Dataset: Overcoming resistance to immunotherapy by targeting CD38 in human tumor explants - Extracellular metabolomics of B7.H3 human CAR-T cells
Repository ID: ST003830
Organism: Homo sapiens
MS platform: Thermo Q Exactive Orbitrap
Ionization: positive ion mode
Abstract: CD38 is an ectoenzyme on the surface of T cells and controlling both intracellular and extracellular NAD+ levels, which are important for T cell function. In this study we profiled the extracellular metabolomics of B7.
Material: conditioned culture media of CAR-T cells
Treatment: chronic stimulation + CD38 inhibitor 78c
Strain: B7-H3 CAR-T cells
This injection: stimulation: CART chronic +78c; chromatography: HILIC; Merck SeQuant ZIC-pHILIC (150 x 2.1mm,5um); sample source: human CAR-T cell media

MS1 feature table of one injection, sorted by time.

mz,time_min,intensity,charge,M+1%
234.134,7.12,5.0e5,-,-
145.097,7.12,4.5e5,-,-
302.121,7.14,2.8e6,-,-
143.082,7.14,1.5e6,-,-
325.038,7.14,1.3e6,-,-
398.141,7.14,7.3e5,-,-
253.067,7.14,5.9e5,-,-
215.041,7.14,5.2e5,-,-
384.113,7.14,5.1e5,-,-
142.134,7.14,4.7e5,-,-
331.064,7.14,3.6e5,-,-
141.066,7.16,2.5e6,-,-
192.074,7.16,2.0e6,1,9
187.144,7.16,1.8e6,-,-
303.056,7.16,1.2e6,-,-
242.114,7.16,9.0e5,-,-
410.105,7.16,5.9e5,-,-
311.147,7.16,4.5e5,-,-
72.078,7.16,4.2e5,-,-
152.032,7.16,3.7e5,-,-
119.016,7.17,1.9e6,-,-
119.083,7.17,1.7e6,-,-
109.040,7.17,1.4e6,-,-
118.120,7.17,1.2e6,-,-
198.088,7.17,1.0e6,-,-
160.097,7.17,7.3e5,-,-
144.066,7.17,6.9e5,-,-
259.092,7.17,6.1e5,-,-
289.090,7.17,5.8e5,-,-
286.033,7.17,5.3e5,-,-
347.091,7.17,4.8e5,-,-
355.055,7.17,4.6e5,-,-
272.135,7.17,4.3e5,-,-
192.087,7.17,3.9e5,-,-
284.134,7.17,3.8e5,-,-
252.096,7.17,3.8e5,-,-
274.140,7.17,3.7e5,-,-
257.077,7.19,3.0e6,1,11
159.113,7.19,2.2e6,-,-
201.087,7.19,2.0e6,-,-
395.097,7.19,1.5e6,-,-
295.129,7.19,1.4e6,-,-
147.077,7.19,1.2e6,-,-
126.103,7.19,9.6e5,-,-
231.111,7.19,7.8e5,-,-
169.134,7.19,7.6e5,-,-
154.050,7.19,6.9e5,-,-
80.050,7.19,6.8e5,-,-
162.076,7.19,6.8e5,-,-
184.072,7.19,6.6e5,-,-
397.093,7.19,6.5e5,-,-
174.087,7.19,6.3e5,-,-
220.082,7.19,6.1e5,-,-
353.119,7.19,6.0e5,-,-
284.113,7.19,5.7e5,-,-
136.043,7.19,5.5e5,-,-
96.068,7.19,5.1e5,-,-
132.066,7.19,4.5e5,-,-
110.071,7.19,4.2e5,-,-
125.084,7.19,4.2e5,-,-
258.109,7.19,4.0e5,-,-
174.076,7.19,3.8e5,-,-
73.078,7.19,3.7e5,-,-
244.129,7.19,3.6e5,-,-
171.090,7.21,2.7e6,-,-
180.069,7.21,2.1e6,-,-
163.042,7.21,1.9e6,-,-
109.076,7.21,1.7e6,-,-
129.066,7.21,1.2e6,-,-
283.117,7.21,9.8e5,-,-
212.103,7.21,8.6e5,-,-
184.108,7.21,8.1e5,-,-
276.071,7.21,5.6e5,-,-
304.103,7.21,4.1e5,-,-
317.098,7.21,4.1e5,-,-
156.102,7.23,3.2e6,-,-
96.081,7.23,1.9e6,-,-
267.123,7.23,1.1e6,-,-
214.119,7.23,1.0e6,-,-
227.114,7.23,1.0e6,-,-
303.082,7.23,1.0e6,-,-
123.097,7.23,1.0e6,-,-
224.039,7.23,9.9e5,-,-
151.050,7.23,8.9e5,-,-
194.048,7.23,7.2e5,-,-
215.103,7.23,6.9e5,-,-
216.098,7.23,5.6e5,-,-
170.034,7.23,5.0e5,-,-
321.055,7.23,4.9e5,-,-
215.139,7.23,4.2e5,-,-
402.212,7.23,3.9e5,-,-
84.044,7.25,2.4e6,-,-
245.150,7.25,2.4e6,1,16
118.053,7.25,1.2e6,-,-
118.121,7.25,1.1e6,-,-
239.064,7.25,1.1e6,-,-
242.102,7.25,9.8e5,-,-
194.067,7.25,6.1e5,-,-
382.097,7.25,5.6e5,-,-
186.149,7.25,5.2e5,-,-
146.081,7.27,1.6e6,-,-
181.061,7.27,1.1e6,-,-
85.029,7.27,8.7e5,-,-
198.113,7.27,4.8e5,-,-
300.105,7.29,1.6e6,-,-
195.996,7.29,5.6e5,-,-
214.107,7.29,5.0e5,-,-
103.039,7.31,1.6e6,-,-
81.045,7.31,6.8e5,-,-
183.077,7.31,4.8e5,-,-
121.063,7.31,4.0e5,-,-
245.124,7.33,2.4e6,-,-
128.954,7.33,1.0e6,-,-
327.158,7.33,9.2e5,-,-
187.108,7.33,6.2e5,-,-
116.057,7.35,2.1e6,-,-
116.088,7.35,1.0e6,-,-
221.092,7.35,8.1e5,-,-
116.054,7.35,7.4e5,-,-
116.093,7.35,6.7e5,-,-
146.118,7.35,3.9e5,-,-
116.065,7.37,3.3e6,-,-
116.079,7.37,2.4e6,-,-
116.062,7.37,1.9e6,-,-
122.080,7.37,6.4e5,-,-
231.134,7.38,9.1e5,-,-
231.076,7.38,6.7e5,-,-
121.081,7.40,3.2e6,-,-
75.076,7.40,3.0e6,-,-
90.055,7.40,7.6e5,-,-
138.053,7.40,4.8e5,-,-
187.225,7.42,5.2e5,-,-
126.092,7.42,4.8e5,-,-
121.088,7.42,4.7e5,-,-
310.113,7.42,4.6e5,-,-
230.085,7.42,4.0e5,-,-
116.036,7.44,3.1e6,-,-
160.035,7.44,2.1e6,-,-
116.058,7.44,1.7e6,-,-
117.077,7.44,1.6e6,-,-
116.086,7.44,1.6e6,-,-
182.092,7.44,1.3e6,-,-
116.060,7.44,1.2e6,-,-
275.087,7.44,1.2e6,-,-
200.092,7.44,4.8e5,-,-
157.097,7.46,2.4e6,-,-
173.056,7.46,6.2e5,-,-
310.176,7.46,4.3e5,-,-
211.072,7.48,4.1e5,-,-
170.129,7.50,1.5e6,-,-
127.087,7.50,9.5e5,-,-
175.072,7.52,6.7e5,-,-
378.140,7.54,1.8e6,1,23
211.106,7.54,5.4e5,-,-
416.094,7.54,4.6e5,-,-
253.045,7.54,3.6e5,-,-
117.068,7.56,3.0e6,-,-
121.065,7.56,2.7e6,1,15
130.068,7.56,1.7e6,-,-
257.125,7.56,1.1e6,-,-
269.075,7.56,6.1e5,-,-
204.135,7.56,3.8e5,-,-
146.081,7.58,3.7e6,-,-
137.060,7.58,1.6e6,-,-
184.061,7.58,9.1e5,-,-
184.072,7.58,8.1e5,-,-
261.061,7.58,3.7e5,-,-
285.058,7.60,1.7e6,-,-
242.150,7.60,5.5e5,-,-
173.082,7.60,5.2e5,-,-
212.103,7.61,3.0e6,1,10
95.049,7.61,1.0e6,-,-
107.049,7.61,9.0e5,-,-
113.035,7.61,5.5e5,-,-
289.073,7.61,4.1e5,-,-
109.065,7.61,3.9e5,-,-
191.106,7.63,2.6e6,-,-
226.045,7.63,1.8e6,1,16
183.078,7.63,1.8e6,-,-
127.076,7.63,1.8e6,-,-
115.039,7.63,1.6e6,-,-
156.074,7.63,1.6e6,-,-
223.108,7.63,1.4e6,-,-
366.116,7.63,1.3e6,-,-
194.085,7.63,1.1e6,-,-
160.076,7.63,7.1e5,-,-
288.203,7.63,6.2e5,-,-
168.069,7.63,4.7e5,-,-
613.085,7.63,4.6e5,-,-
142.134,7.63,4.0e5,-,-
674.307,7.63,3.7e5,-,-
444.150,7.65,3.0e6,1,26
597.113,7.65,2.5e6,1,30
150.076,7.65,2.4e6,-,-
137.060,7.65,1.6e6,-,-
91.054,7.65,1.4e6,-,-
126.103,7.65,1.4e6,-,-
171.090,7.65,1.2e6,-,-
381.137,7.65,7.1e5,-,-
144.096,7.65,6.1e5,-,-
142.086,7.65,5.6e5,-,-
219.134,7.65,5.4e5,-,-
258.097,7.65,4.9e5,-,-
227.055,7.65,4.3e5,-,-
182.092,7.67,2.0e6,-,-
100.076,7.67,1.1e6,-,-
164.071,7.67,1.0e6,-,-
206.082,7.67,9.6e5,-,-
182.015,7.67,8.5e5,-,-
103.054,7.67,8.4e5,-,-
136.070,7.67,8.2e5,-,-
136.081,7.67,7.4e5,-,-
136.070,7.67,5.4e5,-,-
160.108,7.67,4.4e5,-,-
260.059,7.67,4.1e5,-,-
136.040,7.67,4.0e5,-,-
182.054,7.67,4.0e5,-,-
137.073,7.67,4.0e5,-,-
144.081,7.67,3.6e5,-,-
170.085,7.69,7.6e5,-,-
146.981,7.69,6.0e5,-,-
147.047,7.69,4.1e5,-,-
420.213,7.71,4.4e5,-,-
303.082,7.71,3.8e5,-,-
300.123,7.73,2.2e6,1,19
153.066,7.73,7.1e5,-,-
288.134,7.73,5.3e5,-,-
154.098,7.73,3.7e5,-,-
160.043,7.73,3.6e5,-,-
171.077,7.75,2.7e6,-,-
90.055,7.75,1.9e6,-,-
190.108,7.77,2.0e6,-,-
202.119,7.77,1.9e6,-,-
327.127,7.77,1.4e6,-,-
367.050,7.77,6.9e5,-,-
279.159,7.77,4.0e5,-,-
281.113,7.77,4.0e5,-,-
172.133,7.79,2.1e6,-,-
228.196,7.79,1.1e6,-,-
149.024,7.79,9.7e5,-,-
194.118,7.79,8.8e5,-,-
218.102,7.79,6.1e5,-,-
137.071,7.79,6.0e5,-,-
162.124,7.79,4.9e5,-,-
168.138,7.79,4.5e5,-,-
155.107,7.79,4.0e5,-,-
112.039,7.79,3.7e5,-,-
309.127,7.81,3.4e6,-,-
236.014,7.81,2.4e6,-,-
150.058,7.81,2.0e6,-,-
109.076,7.81,1.0e6,-,-
228.098,7.81,7.4e5,-,-
112.051,7.81,6.8e5,-,-
138.055,7.81,5.2e5,-,-
113.071,7.81,5.2e5,-,-
215.103,7.81,5.1e5,-,-
128.107,7.81,5.1e5,-,-
205.097,7.81,4.9e5,-,-
164.092,7.81,4.8e5,-,-
200.103,7.81,4.4e5,-,-
227.103,7.81,4.1e5,-,-
139.050,7.81,4.0e5,-,-
244.093,7.81,3.7e5,-,-
257.113,7.81,3.6e5,-,-
161.092,7.83,2.8e6,1,13
187.071,7.83,2.2e6,-,-
144.982,7.83,1.3e6,-,-
102.091,7.83,5.1e5,-,-
103.039,7.83,4.2e5,-,-
168.066,7.83,4.0e5,-,-
89.071,7.83,3.9e5,-,-
112.112,7.83,3.7e5,-,-
148.043,7.84,3.5e6,-,-
163.110,7.84,1.6e6,-,-
175.119,7.84,7.5e5,-,-
169.061,7.84,6.6e5,-,-
204.160,7.84,5.9e5,-,-
202.180,7.84,4.9e5,-,-
212.067,7.86,6.0e5,-,-
308.113,7.86,5.3e5,-,-
152.082,7.86,3.6e5,-,-
229.093,7.88,1.2e6,-,-
251.075,7.88,1.1e6,-,-
206.102,7.88,7.2e5,-,-
247.129,7.88,6.3e5,-,-
291.119,7.88,6.1e5,-,-
367.097,7.88,4.8e5,-,-
257.150,7.88,4.7e5,-,-
257.027,7.88,4.2e5,-,-
162.095,7.88,3.6e5,-,-
134.081,7.90,3.5e6,-,-
141.066,7.90,1.6e6,-,-
259.140,7.90,1.2e6,-,-
350.162,7.90,9.7e5,-,-
198.076,7.90,6.5e5,-,-
206.045,7.90,5.1e5,-,-
356.088,7.90,4.9e5,-,-
320.073,7.92,1.1e6,-,-
294.155,7.92,7.1e5,-,-
218.114,7.92,4.2e5,-,-
155.082,7.94,1.6e6,-,-
89.035,7.94,9.9e5,-,-
307.026,7.94,9.7e5,-,-
261.121,7.94,6.4e5,-,-
312.111,7.94,4.5e5,-,-
549.198,7.94,4.1e5,-,-
197.056,7.94,4.0e5,-,-
202.071,7.96,1.3e6,-,-
717.823,7.96,8.7e5,2,66
190.119,7.96,4.1e5,-,-
124.087,7.98,3.0e6,-,-
155.043,7.98,1.6e6,-,-
273.108,7.98,1.3e6,-,-
550.195,7.98,1.2e6,1,29
494.080,7.98,7.2e5,-,-
451.173,7.98,7.2e5,-,-
469.080,7.98,6.5e5,-,-
163.060,7.98,4.8e5,-,-
239.114,7.98,4.6e5,-,-
579.152,8.00,2.4e6,1,22
145.050,8.00,2.2e6,-,-
406.080,8.00,1.6e6,-,-
85.029,8.00,1.5e6,-,-
413.084,8.00,1.4e6,-,-
495.076,8.00,1.4e6,1,27
578.155,8.00,1.2e6,-,-
250.051,8.00,1.0e6,-,-
277.089,8.00,7.3e5,-,-
403.230,8.00,7.2e5,-,-
488.179,8.00,7.0e5,-,-
595.126,8.00,6.5e5,-,-
191.103,8.00,5.3e5,-,-
379.121,8.00,4.6e5,-,-
726.336,8.00,4.0e5,-,-
230.150,8.00,4.0e5,-,-
601.133,8.00,3.9e5,-,-
270.145,8.00,3.8e5,-,-
204.087,8.02,3.4e6,-,-
302.071,8.02,1.2e6,-,-
156.102,8.02,1.2e6,-,-
462.153,8.02,4.9e5,-,-
262.129,8.04,6.2e5,-,-
166.071,8.04,5.7e5,-,-
197.090,8.06,2.0e6,-,-
244.079,8.06,8.1e5,-,-
216.098,8.06,7.1e5,-,-
392.167,8.06,5.9e5,-,-
281.030,8.06,4.4e5,-,-
112.076,8.07,3.3e6,1,8
195.038,8.07,1.8e6,-,-
127.039,8.07,1.5e6,-,-
472.184,8.07,1.3e6,1,21
176.105,8.07,1.3e6,-,-
243.098,8.07,1.3e6,-,-
129.102,8.07,1.2e6,-,-
490.121,8.07,1.1e6,-,-
362.086,8.07,9.4e5,-,-
368.136,8.07,8.2e5,-,-
148.061,8.07,6.9e5,-,-
207.098,8.07,5.6e5,-,-
385.004,8.07,5.5e5,-,-
574.196,8.07,5.1e5,-,-
449.127,8.07,4.6e5,-,-
312.119,8.07,4.5e5,-,-
255.098,8.07,4.4e5,-,-
406.133,8.07,4.3e5,-,-
412.088,8.07,4.1e5,-,-
115.087,8.07,4.0e5,-,-
358.124,8.07,3.6e5,-,-
147.022,8.09,3.7e6,-,-
287.081,8.09,2.5e6,-,-
332.096,8.09,2.1e6,1,26
106.086,8.09,1.4e6,-,-
258.108,8.09,1.2e6,-,-
172.116,8.09,6.7e5,-,-
382.152,8.09,5.2e5,-,-
489.124,8.09,5.2e5,-,-
471.188,8.09,4.5e5,-,-
97.029,8.09,3.8e5,-,-
520.145,8.09,3.7e5,-,-
290.160,8.09,3.6e5,-,-
297.094,8.11,3.7e6,1,13
84.081,8.11,6.3e5,-,-
951.378,8.13,7.2e5,-,-
855.940,8.13,5.5e5,-,-
310.113,8.15,1.8e6,-,-
329.062,8.15,1.4e6,-,-
222.043,8.15,1.1e6,-,-
155.045,8.15,8.6e5,-,-
188.092,8.15,6.3e5,-,-
348.069,8.15,4.3e5,-,-
351.044,8.15,3.7e5,-,-
392.193,8.17,2.9e6,1,25
385.129,8.17,2.8e6,1,17
302.135,8.17,2.6e6,1,13
950.711,8.17,1.7e6,-,-
284.135,8.17,9.7e5,-,-
127.087,8.17,9.0e5,-,-
380.048,8.17,4.3e5,-,-
349.052,8.19,2.0e6,1,15
